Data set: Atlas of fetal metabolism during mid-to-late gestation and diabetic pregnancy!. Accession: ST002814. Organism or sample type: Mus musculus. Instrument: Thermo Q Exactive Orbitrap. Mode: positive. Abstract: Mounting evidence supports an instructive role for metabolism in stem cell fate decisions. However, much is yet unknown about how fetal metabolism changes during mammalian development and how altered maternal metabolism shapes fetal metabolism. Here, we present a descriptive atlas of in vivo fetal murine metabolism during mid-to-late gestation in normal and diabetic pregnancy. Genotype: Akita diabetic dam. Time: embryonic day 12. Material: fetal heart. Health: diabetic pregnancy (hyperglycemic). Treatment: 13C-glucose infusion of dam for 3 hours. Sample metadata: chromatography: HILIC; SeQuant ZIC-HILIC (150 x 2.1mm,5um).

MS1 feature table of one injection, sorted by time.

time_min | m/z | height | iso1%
24.61 | 89.071 | 3.4e3 | -
24.67 | 254.149 | 3.6e3 | -
24.80 | 526.429 | 4.3e3 | -
24.80 | 394.044 | 3.9e3 | -
24.91 | 208.190 | 4.1e3 | -
24.91 | 205.143 | 3.9e3 | -
24.91 | 247.225 | 3.7e3 | -
24.91 | 229.179 | 3.3e3 | -
24.97 | 323.168 | 4.8e3 | -
24.97 | 258.278 | 4.6e3 | -
24.97 | 241.144 | 3.9e3 | -
25.04 | 111.080 | 3.9e3 | -
25.04 | 170.081 | 3.5e3 | -
25.10 | 219.195 | 4.6e3 | -
25.16 | 212.119 | 6.3e3 | -
25.16 | 209.153 | 5.0e3 | -
25.16 | 243.194 | 4.5e3 | -
25.16 | 211.096 | 4.2e3 | -
25.16 | 179.117 | 4.0e3 | -
25.22 | 366.209 | 5.0e3 | -
25.22 | 138.091 | 4.5e3 | -
25.22 | 260.148 | 4.3e3 | -
25.22 | 199.132 | 4.2e3 | -
25.22 | 140.070 | 4.1e3 | -
25.22 | 182.009 | 3.9e3 | -
25.22 | 127.112 | 3.7e3 | -
25.28 | 196.016 | 2.2e4 | -
25.28 | 171.120 | 7.1e3 | -
25.28 | 193.143 | 4.6e3 | -
25.28 | 319.165 | 4.6e3 | -
25.28 | 190.116 | 4.1e3 | -
25.34 | 230.247 | 4.9e4 | 15
25.34 | 294.132 | 4.1e3 | -
25.34 | 185.128 | 3.8e3 | -
25.40 | 171.104 | 6.7e3 | -
25.46 | 159.149 | 7.0e3 | -
25.46 | 137.096 | 3.6e3 | -
25.51 | 171.119 | 6.4e3 | -
25.51 | 223.168 | 4.3e3 | -
25.58 | 212.177 | 4.5e4 | -
25.58 | 212.105 | 2.3e4 | -
25.58 | 230.117 | 4.5e3 | -
25.58 | 268.153 | 4.1e3 | -
25.58 | 224.091 | 4.0e3 | -
25.63 | 383.202 | 4.8e3 | -
25.63 | 128.070 | 4.4e3 | -
25.63 | 241.215 | 4.4e3 | -
25.63 | 278.210 | 3.8e3 | -
25.69 | 304.298 | 1.4e4 | -
25.69 | 135.116 | 6.3e3 | -
25.69 | 254.149 | 3.7e3 | -
25.76 | 212.014 | 2.5e4 | -
25.76 | 171.120 | 9.0e3 | -
25.76 | 316.068 | 5.7e3 | -
25.76 | 136.112 | 4.9e3 | -
25.76 | 194.128 | 4.8e3 | -
25.76 | 161.117 | 4.5e3 | -
25.76 | 410.182 | 4.4e3 | -
25.76 | 361.174 | 3.8e3 | -
25.76 | 141.065 | 3.7e3 | -
25.81 | 341.217 | 5.0e3 | -
25.87 | 202.216 | 2.3e4 | -
25.87 | 147.112 | 4.3e3 | -
25.93 | 101.060 | 4.5e3 | -
25.93 | 245.210 | 3.6e3 | -
25.99 | 490.978 | 5.5e3 | -
25.99 | 157.133 | 4.0e3 | -
25.99 | 147.101 | 3.9e3 | -
25.99 | 212.024 | 3.4e3 | -
26.10 | 91.055 | 5.0e3 | -
26.17 | 228.268 | 7.5e3 | -
26.17 | 171.105 | 6.4e3 | -
26.17 | 238.199 | 4.4e3 | -
26.17 | 199.132 | 3.9e3 | -
26.28 | 212.014 | 2.4e4 | -
26.28 | 422.183 | 5.3e3 | -
26.28 | 408.367 | 4.6e3 | -
26.28 | 296.257 | 3.7e3 | -
26.34 | 213.094 | 2.0e4 | -
26.34 | 331.172 | 5.4e3 | -
26.34 | 315.148 | 5.3e3 | -
26.34 | 155.143 | 4.8e3 | -
26.34 | 211.067 | 4.2e3 | -
26.40 | 212.105 | 3.0e4 | -
26.40 | 212.175 | 2.6e4 | -
26.40 | 208.190 | 4.3e3 | -
26.40 | 223.168 | 4.0e3 | -
26.40 | 208.162 | 4.0e3 | -
26.40 | 346.030 | 3.9e3 | -
26.52 | 186.221 | 3.6e4 | -
26.52 | 200.237 | 7.1e3 | -
26.52 | 258.205 | 4.5e3 | -
26.52 | 218.110 | 4.4e3 | -
26.52 | 101.060 | 4.3e3 | -
26.52 | 148.060 | 4.2e3 | -
26.58 | 213.195 | 4.7e3 | -
26.63 | 174.185 | 4.7e3 | -
26.63 | 226.159 | 4.3e3 | -
26.63 | 153.050 | 4.1e3 | -
26.63 | 215.102 | 3.8e3 | -
26.69 | 158.190 | 3.4e4 | -
26.69 | 214.216 | 6.8e3 | -
26.69 | 140.070 | 4.1e3 | -
26.75 | 157.133 | 3.8e3 | -
26.75 | 241.216 | 3.5e3 | -
26.81 | 208.001 | 4.5e3 | -
26.81 | 243.194 | 4.0e3 | -
26.81 | 241.144 | 3.8e3 | -
26.87 | 212.117 | 8.7e3 | -
26.87 | 212.067 | 5.6e3 | -
26.87 | 309.179 | 4.4e3 | -
26.93 | 212.130 | 2.2e4 | -
26.93 | 231.158 | 4.1e3 | -
26.93 | 245.210 | 3.7e3 | -
26.98 | 212.127 | 3.3e4 | -
26.98 | 143.070 | 4.5e3 | -
26.98 | 148.096 | 4.1e3 | -
27.03 | 212.014 | 1.8e4 | -
27.03 | 187.224 | 4.8e3 | -
27.03 | 103.087 | 4.7e3 | -
27.03 | 211.067 | 4.3e3 | -
27.03 | 164.091 | 4.1e3 | -
27.03 | 240.135 | 4.0e3 | -
27.10 | 199.096 | 4.5e3 | -
27.10 | 468.387 | 3.9e3 | -
27.21 | 135.116 | 6.0e3 | -
27.21 | 136.112 | 4.5e3 | -
27.27 | 194.153 | 6.4e3 | -
27.27 | 147.112 | 4.5e3 | -
27.27 | 195.112 | 4.2e3 | -
27.33 | 230.117 | 4.5e3 | -
27.33 | 110.060 | 3.9e3 | -
27.44 | 421.199 | 4.1e3 | -
27.50 | 315.148 | 4.6e3 | -
27.50 | 240.122 | 3.9e3 | -
27.56 | 212.050 | 8.2e3 | -
27.56 | 241.144 | 4.0e3 | -
27.61 | 224.091 | 4.1e3 | -
27.67 | 268.153 | 4.7e3 | -
27.67 | 243.195 | 4.3e3 | -
27.73 | 122.096 | 3.9e3 | -
27.79 | 190.143 | 4.5e3 | -
27.79 | 101.060 | 4.5e3 | -
